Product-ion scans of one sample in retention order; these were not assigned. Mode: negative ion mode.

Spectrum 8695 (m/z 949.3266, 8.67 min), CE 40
M/Z: 221.7502, 300.9381, 300.9976, 732.7660
RelativeIntensity: 320, 254, 1000, 229

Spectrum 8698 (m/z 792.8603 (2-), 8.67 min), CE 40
M/Z: 112.9846, 151.9513, 234.9509, 300.9637, 301.0072, 439.0225, 712.9063, 1203.7760, 1540.7788
RelativeIntensity: 827, 119, 135, 478, 1000, 125, 432, 163, 132

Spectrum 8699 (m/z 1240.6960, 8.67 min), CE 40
M/Z: 150.0765, 157.1521, 241.2908, 277.2172, 300.9923, 301.7343, 397.1367, 502.2939, 522.5259, 551.0812, 709.6602, 738.6549, 1107.6714
RelativeIntensity: 114, 112, 144, 395, 1000, 132, 186, 575, 116, 121, 302, 123, 137

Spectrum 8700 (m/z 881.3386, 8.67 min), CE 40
M/Z: 62.9025, 71.0646, 98.1061, 112.8763, 164.0229, 192.1926, 301.0024, 503.2565, 658.7328, 709.5587, 753.5427
RelativeIntensity: 142, 141, 147, 130, 162, 166, 1000, 169, 154, 322, 153

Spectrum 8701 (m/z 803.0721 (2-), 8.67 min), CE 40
M/Z: 255.2334, 279.2330, 300.9614, 301.0030, 367.6343, 709.5926, 742.5414, 743.5413, 756.0733, 757.0541, 803.0724
RelativeIntensity: 193, 493, 41, 184, 28, 68, 443, 66, 121, 37, 1000

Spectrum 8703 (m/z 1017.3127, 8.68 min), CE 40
M/Z: 79.0506, 133.0564, 259.7393, 279.2361, 300.9716, 301.0147, 304.9761, 642.4423, 645.1852, 710.2629
RelativeIntensity: 156, 180, 173, 202, 1000, 664, 222, 183, 192, 249

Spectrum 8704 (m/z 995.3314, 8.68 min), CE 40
M/Z: 73.9098, 160.9360, 195.8992, 300.9834, 409.2706, 710.2121, 935.3110
RelativeIntensity: 90, 127, 113, 1000, 103, 219, 123

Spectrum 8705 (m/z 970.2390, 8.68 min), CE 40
M/Z: 75.9799, 158.1081, 300.9719, 301.0147, 709.6786, 769.7999, 890.1301
RelativeIntensity: 239, 300, 1000, 706, 542, 258, 261

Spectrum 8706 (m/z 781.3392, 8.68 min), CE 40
M/Z: 75.9811, 139.8315, 219.9390, 247.7709, 301.0008, 506.2800
RelativeIntensity: 259, 276, 301, 267, 1000, 297

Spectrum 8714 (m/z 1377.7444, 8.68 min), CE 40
M/Z: 98.0807, 104.8749, 259.2838, 300.9767, 301.0201, 313.3361, 324.3751, 397.1322, 419.1193, 437.1282, 501.5024, 506.8692, 699.3599, 716.8295, 969.7811
RelativeIntensity: 81, 91, 112, 1000, 320, 92, 90, 241, 138, 581, 98, 97, 361, 396, 112

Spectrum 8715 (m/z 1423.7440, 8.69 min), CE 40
M/Z: 119.8861, 168.9547, 279.2339, 300.9630, 301.0054, 714.9540, 1228.1606
RelativeIntensity: 99, 123, 135, 293, 1000, 331, 125

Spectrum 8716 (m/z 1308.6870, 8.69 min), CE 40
M/Z: 223.0650, 276.8986, 300.9838, 301.0244, 669.8917, 710.9067, 821.9225, 914.2422
RelativeIntensity: 163, 179, 1000, 299, 153, 224, 168, 169

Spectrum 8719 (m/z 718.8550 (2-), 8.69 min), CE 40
M/Z: 174.9553, 248.9144, 300.9826, 396.6932, 562.6924, 710.8442, 1103.0974, 1231.9764, 1368.0309
RelativeIntensity: 292, 143, 1000, 124, 156, 382, 136, 126, 156

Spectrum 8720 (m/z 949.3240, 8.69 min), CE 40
M/Z: 129.9784, 215.9808, 300.9736, 301.0070, 315.1223, 522.3187
RelativeIntensity: 112, 1000, 137, 222, 111, 113

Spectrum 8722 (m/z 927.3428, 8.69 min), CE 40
M/Z: 88.3642, 89.0960, 153.7418, 213.4730, 300.9764, 312.8775
RelativeIntensity: 44, 45, 49, 1000, 229, 49

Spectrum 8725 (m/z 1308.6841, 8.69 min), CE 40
M/Z: 112.9840, 140.0706, 149.0802, 301.0005, 321.8236, 492.8956, 498.4221, 710.7552, 1215.3788
RelativeIntensity: 200, 113, 102, 1000, 114, 112, 124, 252, 156

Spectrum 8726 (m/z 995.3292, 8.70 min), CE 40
M/Z: 255.1522, 268.7846, 300.9880, 405.2516, 710.1915
RelativeIntensity: 123, 157, 1000, 149, 274

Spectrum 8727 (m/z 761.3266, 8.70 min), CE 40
M/Z: 103.9661, 116.8647, 279.2353, 300.9922
RelativeIntensity: 358, 299, 598, 1000

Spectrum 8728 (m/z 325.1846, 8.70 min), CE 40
M/Z: 59.0132, 106.1315, 114.9978, 183.0113, 190.1373, 197.0276, 214.7926, 215.7470, 221.7467, 257.2120, 264.9903, 265.2570, 284.9982, 300.9807, 304.9867, 325.1841
RelativeIntensity: 51, 16, 16, 239, 14, 115, 17, 30, 23, 94, 36, 19, 23, 17, 30, 1000

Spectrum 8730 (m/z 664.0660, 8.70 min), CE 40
M/Z: 71.9062, 97.9303, 107.9390, 184.0402, 216.1935, 221.0608, 300.9999, 357.0064, 498.1335, 664.0666
RelativeIntensity: 29, 69, 26, 295, 283, 50, 73, 39, 28, 1000

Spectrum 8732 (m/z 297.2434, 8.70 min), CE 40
M/Z: 92.9278, 97.1148, 149.0096, 156.8665, 160.9777, 228.9928, 248.9982, 253.2561, 256.9881, 262.2731, 264.9864, 276.9949, 279.2371, 297.2433
RelativeIntensity: 11, 9, 12, 9, 32, 26, 14, 20, 26, 10, 8, 32, 35, 1000

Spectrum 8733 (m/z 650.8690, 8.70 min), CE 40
M/Z: 123.1224, 174.9572, 254.9377, 300.9835, 306.9590, 310.9353, 611.3058
RelativeIntensity: 120, 163, 141, 1000, 125, 153, 132

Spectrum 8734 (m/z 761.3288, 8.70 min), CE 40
M/Z: 269.2000, 279.2356, 300.9651, 301.0088, 404.8368, 710.0193
RelativeIntensity: 242, 361, 555, 1000, 210, 458

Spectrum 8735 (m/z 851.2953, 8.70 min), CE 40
M/Z: 82.9875, 101.9985, 300.9628, 301.0058, 710.9284
RelativeIntensity: 124, 138, 321, 1000, 202

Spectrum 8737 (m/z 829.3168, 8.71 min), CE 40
M/Z: 129.1625, 219.8680, 300.9754, 301.0455, 357.3107, 624.9893, 710.2340, 721.3131, 734.9423
RelativeIntensity: 186, 185, 1000, 210, 211, 223, 389, 208, 218

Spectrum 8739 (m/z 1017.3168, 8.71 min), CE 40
M/Z: 85.9930, 105.0483, 283.9056, 300.9311, 300.9916, 428.2286, 710.9645, 774.8298
RelativeIntensity: 172, 173, 265, 292, 1000, 251, 311, 259

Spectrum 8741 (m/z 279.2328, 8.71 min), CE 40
M/Z: 259.0037, 279.2329
RelativeIntensity: 6, 1000

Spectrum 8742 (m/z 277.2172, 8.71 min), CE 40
M/Z: 52.9640, 79.9569, 188.9992, 192.9897, 214.8021, 228.9927, 256.9865, 277.2173
RelativeIntensity: 8, 25, 10, 18, 114, 27, 24, 1000

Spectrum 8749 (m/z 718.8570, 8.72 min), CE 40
M/Z: 64.0796, 179.9772, 300.9621, 301.0046, 341.7905, 398.4216, 594.0106, 603.5753, 715.2071
RelativeIntensity: 86, 100, 282, 1000, 108, 105, 112, 120, 255

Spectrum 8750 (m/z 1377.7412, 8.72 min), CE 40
M/Z: 133.0062, 300.9452, 301.0047, 301.0710, 397.1348, 715.2886
RelativeIntensity: 198, 464, 1000, 197, 246, 221

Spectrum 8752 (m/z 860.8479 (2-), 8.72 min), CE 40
M/Z: 122.6161, 152.9944, 198.7347, 227.6339, 233.4926, 241.0127, 275.4944, 279.2326, 281.2480, 282.2531, 300.9727, 301.0154, 710.2175, 710.3342
RelativeIntensity: 189, 322, 195, 188, 225, 309, 183, 438, 483, 288, 1000, 578, 246, 358

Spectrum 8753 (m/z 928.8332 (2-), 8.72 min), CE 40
M/Z: 133.9856, 155.3149, 160.2636, 189.8533, 300.9914, 380.2187, 710.1812
RelativeIntensity: 160, 122, 116, 137, 1000, 133, 307

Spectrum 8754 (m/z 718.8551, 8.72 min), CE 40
M/Z: 86.9827, 174.9556, 221.1846, 300.9837, 342.0291, 485.0719, 571.6818
RelativeIntensity: 331, 326, 325, 1000, 356, 312, 347

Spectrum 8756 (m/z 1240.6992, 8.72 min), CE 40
M/Z: 207.9485, 300.9675, 301.0095, 334.2301, 496.9217, 502.2945, 909.6361
RelativeIntensity: 392, 780, 1000, 356, 397, 506, 390

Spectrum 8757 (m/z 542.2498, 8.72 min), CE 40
M/Z: 78.9580, 96.9693, 112.9853, 152.9949, 174.9770, 192.9895, 199.9343, 215.0020, 215.0283, 249.7924, 262.0147, 270.2187, 300.9818, 386.1493, 441.4114, 455.2229, 474.2730, 542.2499
RelativeIntensity: 590, 72, 69, 1000, 45, 58, 52, 127, 456, 43, 71, 63, 125, 40, 46, 63, 51, 990

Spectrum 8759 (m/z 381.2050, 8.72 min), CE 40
M/Z: 78.9578, 96.9690, 152.9949, 174.9579, 176.9626, 227.2043, 252.9910, 281.0019, 300.9734, 301.0161, 320.9981, 326.3184, 340.9977, 361.0050, 377.3882, 381.2026
RelativeIntensity: 509, 37, 1000, 97, 49, 41, 31, 31, 157, 103, 36, 33, 55, 42, 38, 350

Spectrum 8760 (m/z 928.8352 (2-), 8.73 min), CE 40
M/Z: 206.8755, 300.9965, 709.8780, 796.6122, 1123.5801, 1748.1353
RelativeIntensity: 128, 1000, 313, 160, 145, 163

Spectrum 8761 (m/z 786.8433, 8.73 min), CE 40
M/Z: 97.0828, 159.1296, 221.7462, 300.9806, 301.0325
RelativeIntensity: 234, 244, 514, 1000, 240

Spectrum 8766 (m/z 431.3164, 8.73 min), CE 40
M/Z: 78.9578, 96.9685, 125.0960, 152.9949, 213.8112
RelativeIntensity: 467, 44, 34, 1000, 63

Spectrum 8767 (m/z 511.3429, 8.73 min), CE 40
M/Z: 81.0334, 102.9556, 112.9849, 123.0442, 238.9320, 301.0041, 306.9197, 387.2917, 511.3444
RelativeIntensity: 239, 247, 84, 1000, 122, 120, 68, 71, 930

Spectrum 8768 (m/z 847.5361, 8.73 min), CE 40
M/Z: 78.9584, 169.1890, 279.2384, 300.9611, 301.0028, 434.9498, 485.8042, 543.6114, 710.4705, 710.6010
RelativeIntensity: 259, 141, 219, 321, 1000, 168, 155, 172, 339, 239

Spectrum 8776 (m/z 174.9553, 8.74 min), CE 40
M/Z: 118.9652, 146.9603, 160.9760, 174.9555
RelativeIntensity: 310, 1000, 46, 159

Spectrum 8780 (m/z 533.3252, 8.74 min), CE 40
M/Z: 68.0001, 78.9579, 79.1056, 81.0335, 101.1400, 112.9845, 123.0440, 213.9659, 292.1599, 300.9983, 397.2267, 409.2737, 427.2772, 489.3302, 491.3183, 533.3261
RelativeIntensity: 27, 29, 29, 93, 28, 56, 205, 521, 28, 127, 44, 79, 34, 37, 60, 1000

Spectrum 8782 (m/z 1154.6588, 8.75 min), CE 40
M/Z: 279.2374, 300.9648, 301.0085, 444.7662, 476.2846, 581.8674, 709.6755, 961.2963, 1069.6356
RelativeIntensity: 622, 604, 1000, 200, 544, 215, 507, 218, 231

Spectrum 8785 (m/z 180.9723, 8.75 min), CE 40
M/Z: 112.9846
RelativeIntensity: 1000

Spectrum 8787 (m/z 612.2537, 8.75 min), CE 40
M/Z: 78.9583, 102.1099, 214.9633, 214.9899, 279.2334, 300.9731, 476.2798, 544.2676
RelativeIntensity: 109, 68, 360, 325, 1000, 141, 665, 127

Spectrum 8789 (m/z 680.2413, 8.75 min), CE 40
M/Z: 77.0636, 112.9853, 186.0518, 279.2331, 280.2396, 300.9631, 301.0051, 476.2763, 544.2755, 644.7543
RelativeIntensity: 126, 203, 112, 1000, 107, 265, 581, 867, 307, 132

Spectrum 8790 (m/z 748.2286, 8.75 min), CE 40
M/Z: 78.9581, 112.9853, 152.9961, 213.8648, 213.8857, 255.2352, 279.2333, 280.2408, 281.2495, 300.9867, 476.2820, 544.2734, 700.0977
RelativeIntensity: 86, 93, 109, 81, 1000, 110, 263, 158, 161, 258, 133, 91, 63

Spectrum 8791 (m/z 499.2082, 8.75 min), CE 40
M/Z: 78.9579, 130.9835, 152.9951, 158.9781, 226.9689, 300.9721, 301.0153, 431.2205, 431.3264
RelativeIntensity: 490, 41, 1000, 125, 64, 105, 66, 576, 32

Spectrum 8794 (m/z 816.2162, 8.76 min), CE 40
M/Z: 76.0436, 300.9799, 301.0279, 353.1615, 380.4496, 607.6105, 620.1351
RelativeIntensity: 234, 1000, 227, 299, 296, 274, 264

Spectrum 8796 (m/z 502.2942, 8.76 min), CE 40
M/Z: 78.9579, 168.0426, 213.8150, 224.0692, 242.0801, 277.2174, 502.2945
RelativeIntensity: 170, 37, 74, 91, 34, 1000, 661

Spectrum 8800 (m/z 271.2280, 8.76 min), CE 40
M/Z: 57.0334, 71.0489, 84.0210, 197.1912, 204.9907, 223.2087, 225.2221, 235.2066, 253.2171, 269.2110, 271.2279
RelativeIntensity: 62, 26, 21, 26, 11, 9, 271, 60, 116, 31, 1000

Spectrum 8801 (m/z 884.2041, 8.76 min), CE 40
M/Z: 113.1240, 300.9613, 301.0043, 379.8231, 708.1166
RelativeIntensity: 235, 459, 1000, 259, 276

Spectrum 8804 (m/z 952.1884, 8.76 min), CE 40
M/Z: 101.0953, 126.8679, 218.8376, 252.9028, 300.9992, 397.6531, 819.7908
RelativeIntensity: 198, 175, 238, 252, 1000, 205, 210

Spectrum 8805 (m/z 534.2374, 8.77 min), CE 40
M/Z: 78.9582, 97.1234, 123.0447, 146.1769, 279.2330, 300.9868, 337.1952, 476.2792, 534.2447
RelativeIntensity: 75, 68, 99, 65, 1000, 202, 74, 512, 516

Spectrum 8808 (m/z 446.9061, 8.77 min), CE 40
M/Z: 118.9665, 146.9603, 174.9555, 242.9436, 310.9368
RelativeIntensity: 32, 487, 1000, 460, 58

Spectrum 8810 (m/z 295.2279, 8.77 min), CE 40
M/Z: 57.0338, 59.0127, 102.9885, 114.9878, 130.9827, 158.9778, 195.1401, 226.9684, 226.9923, 254.9895, 274.9965, 277.2203, 295.2279
RelativeIntensity: 71, 278, 31, 90, 332, 596, 22, 97, 29, 38, 40, 40, 1000

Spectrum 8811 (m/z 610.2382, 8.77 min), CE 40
M/Z: 78.9585, 110.9757, 148.9257, 152.9950, 213.9436, 214.0211, 252.0090, 262.0108, 300.9974, 542.2512, 610.2452
RelativeIntensity: 253, 159, 59, 534, 1000, 65, 57, 67, 228, 416, 177

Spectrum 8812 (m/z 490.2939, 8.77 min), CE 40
M/Z: 78.9585, 152.9967, 214.8579, 214.8822, 224.0720, 228.0663, 265.2178, 279.2333, 301.0070, 302.8946, 309.8963, 422.2115, 490.2952
RelativeIntensity: 133, 33, 42, 389, 32, 45, 546, 1000, 55, 31, 35, 40, 594

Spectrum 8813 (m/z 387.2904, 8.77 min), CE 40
M/Z: 50.9349, 81.0342, 112.9846, 114.9888, 125.0972, 180.9755, 182.9794, 248.9627, 249.2246, 250.9671, 300.9703, 301.0117, 318.9962, 326.9932, 341.1144, 387.2909
RelativeIntensity: 13, 22, 116, 68, 22, 23, 15, 14, 14, 17, 44, 30, 14, 23, 13, 1000

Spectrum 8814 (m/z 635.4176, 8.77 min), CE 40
M/Z: 54.0525, 73.0161, 91.0315, 215.9597, 215.9858, 290.2242, 300.9759
RelativeIntensity: 153, 134, 128, 443, 1000, 156, 319

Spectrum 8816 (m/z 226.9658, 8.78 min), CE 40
M/Z: 70.9979, 86.9927, 92.9948, 102.9878, 114.9876, 130.9826, 140.9964, 142.9926, 158.9777, 159.0070, 163.0000, 166.9949, 178.9940, 181.0726, 206.9886, 217.9730, 218.0135, 221.7497
RelativeIntensity: 40, 119, 34, 167, 186, 842, 33, 80, 1000, 32, 71, 33, 93, 45, 97, 52, 41, 40

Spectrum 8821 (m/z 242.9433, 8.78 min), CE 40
M/Z: 118.9652, 146.9603, 174.9555
RelativeIntensity: 145, 709, 1000

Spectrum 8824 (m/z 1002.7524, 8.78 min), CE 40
M/Z: 78.9583, 215.0485, 279.2336, 281.2515, 300.9936, 454.4859, 494.0855, 674.3669, 1002.7541
RelativeIntensity: 135, 1000, 437, 286, 293, 74, 86, 72, 590

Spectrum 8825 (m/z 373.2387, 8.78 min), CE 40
M/Z: 99.9246, 136.9317, 146.9619, 159.1281, 174.9554, 180.9231, 225.0083, 228.9918, 236.9513, 266.9890, 269.0075, 301.0000, 301.2177, 304.9175, 312.9948, 332.9932, 373.2383
RelativeIntensity: 27, 26, 122, 29, 160, 46, 40, 48, 105, 36, 31, 229, 441, 90, 45, 24, 1000

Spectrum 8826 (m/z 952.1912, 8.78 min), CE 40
M/Z: 105.0584, 174.2124, 300.9962, 347.1405, 611.2440, 663.1301, 709.8557, 800.0037
RelativeIntensity: 106, 129, 1000, 119, 122, 133, 316, 135

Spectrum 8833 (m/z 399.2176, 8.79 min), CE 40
M/Z: 55.0180, 97.9998, 98.9557, 99.0076, 214.1661, 262.9973, 299.2022, 300.9904, 301.2175, 311.2419, 327.2372, 355.2289, 358.9987, 399.2182
RelativeIntensity: 15, 172, 14, 128, 77, 9, 108, 25, 284, 19, 10, 53, 9, 1000

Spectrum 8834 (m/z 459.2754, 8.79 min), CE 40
M/Z: 55.0182, 97.9999, 99.0076, 299.2021, 300.9849, 301.2200, 355.2275, 399.2182
RelativeIntensity: 35, 318, 267, 197, 43, 35, 98, 1000

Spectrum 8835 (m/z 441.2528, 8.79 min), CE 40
M/Z: 79.9563, 95.9517, 96.9590, 122.9760, 146.9602, 174.9552, 214.2365, 214.2626, 236.9513, 300.9595, 301.0009, 301.2209, 304.9120, 373.2427, 441.2529
RelativeIntensity: 47, 13, 382, 22, 43, 59, 75, 27, 19, 14, 27, 18, 58, 20, 1000

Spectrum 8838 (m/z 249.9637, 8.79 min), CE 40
M/Z: 67.8900, 102.0507, 112.9845, 113.9879, 160.1976, 168.9444, 205.1617, 206.1651, 221.7457
RelativeIntensity: 40, 37, 1000, 983, 50, 37, 94, 59, 68

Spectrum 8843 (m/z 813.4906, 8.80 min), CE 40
M/Z: 69.9953, 70.9437, 237.7751, 279.2364, 300.9932, 710.6840, 745.5133
RelativeIntensity: 127, 138, 128, 579, 1000, 258, 155

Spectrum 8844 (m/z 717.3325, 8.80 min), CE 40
M/Z: 106.8633, 182.8208, 215.1613, 215.1873, 230.2374, 300.9787
RelativeIntensity: 117, 120, 561, 1000, 104, 325

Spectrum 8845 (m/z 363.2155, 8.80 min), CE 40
M/Z: 57.0335, 59.0126, 102.9882, 114.9876, 127.0013, 130.9825, 158.9778, 226.9662, 226.9895, 295.2280, 300.9807, 302.9883, 322.9945, 363.2131
RelativeIntensity: 35, 425, 75, 174, 33, 439, 1000, 405, 43, 968, 189, 39, 43, 390

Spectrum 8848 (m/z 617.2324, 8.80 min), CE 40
M/Z: 106.9788, 108.9705, 301.0020, 489.1983
RelativeIntensity: 367, 389, 1000, 471

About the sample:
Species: Triticum aestivum
Mass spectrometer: Thermo Q Exactive HF-X Orbitrap
Sample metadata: method: negative polarity, C18; strain: Zhoumai 22; material: grain; extract: 80% methanol; chromatography: Reversed phase; Thermo Hypersil GOLD C18 (100 x 2.1mm, 1.9um); cultivar: ZM22
Project: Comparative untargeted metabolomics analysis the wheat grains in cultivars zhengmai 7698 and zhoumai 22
